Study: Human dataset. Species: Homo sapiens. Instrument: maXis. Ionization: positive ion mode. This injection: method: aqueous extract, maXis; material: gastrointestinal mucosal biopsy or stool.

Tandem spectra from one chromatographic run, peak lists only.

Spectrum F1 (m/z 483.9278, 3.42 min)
• 110.069/34
• 129.100/15
• 156.074/27
• 171.145/36
• 186.083/12
• 209.099/10
• 228.128/15
• 266.154/13
• 481.252/100
• 482.256/42

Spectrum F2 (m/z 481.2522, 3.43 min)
• 110.070/9
• 129.100/6
• 156.073/7
• 171.145/10
• 186.083/4
• 199.139/4
• 228.130/4
• 266.154/4
• 319.133/3
• 481.253/100

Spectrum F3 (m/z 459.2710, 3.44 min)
• 110.069/79
• 120.078/51
• 129.099/67
• 133.084/100
• 136.072/72
• 147.110/40
• 175.116/37
• 177.108/56
• 201.116/35
• 215.134/51

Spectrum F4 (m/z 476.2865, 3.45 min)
• 110.066/39
• 129.097/18
• 133.081/100
• 136.072/21
• 159.085/20
• 173.119/18
• 175.111/26
• 177.106/54
• 199.100/15
• 459.261/33

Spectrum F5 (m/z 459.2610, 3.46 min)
• 110.067/64
• 120.074/31
• 129.098/62
• 133.080/100
• 136.071/59
• 143.110/36
• 147.107/38
• 157.090/28
• 171.105/28
• 183.105/25

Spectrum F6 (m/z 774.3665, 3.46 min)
• 187.062/27
• 187.099/35
• 216.088/30
• 258.098/100
• 287.123/33
• 371.179/29
• 404.195/33
• 472.218/36
• 657.293/47
• 774.364/49

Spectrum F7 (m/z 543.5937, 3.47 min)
• 127.045/25
• 129.097/57
• 185.085/27
• 201.114/29
• 213.078/73
• 226.145/100
• 246.171/26
• 284.112/82
• 383.176/23
• 471.309/35

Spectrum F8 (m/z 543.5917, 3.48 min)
• 127.044/25
• 129.097/46
• 185.084/28
• 201.114/21
• 213.077/88
• 226.145/100
• 246.170/24
• 284.111/67
• 325.209/17
• 471.307/34

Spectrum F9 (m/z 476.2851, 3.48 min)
• 110.066/13
• 129.096/11
• 133.080/100
• 136.069/18
• 175.091/10
• 175.112/16
• 177.104/50
• 178.108/12
• 221.129/14
• 459.258/31

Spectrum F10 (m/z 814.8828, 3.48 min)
• 213.077/42
• 226.144/56
• 284.110/53
• 286.127/66
• 355.142/57
• 373.158/43
• 456.188/56
• 471.307/58
• 578.284/63
• 814.881/100

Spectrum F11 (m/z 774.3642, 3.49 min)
• 110.066/46
• 186.079/32
• 187.100/51
• 216.087/39
• 258.095/100
• 343.180/31
• 371.176/42
• 404.198/42
• 657.287/45
• 774.361/48

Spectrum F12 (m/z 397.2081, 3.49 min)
• 110.066/58
• 120.075/65
• 129.096/100
• 130.061/31
• 130.081/33
• 147.106/70
• 181.093/42
• 207.103/34
• 209.093/48
• 349.189/41
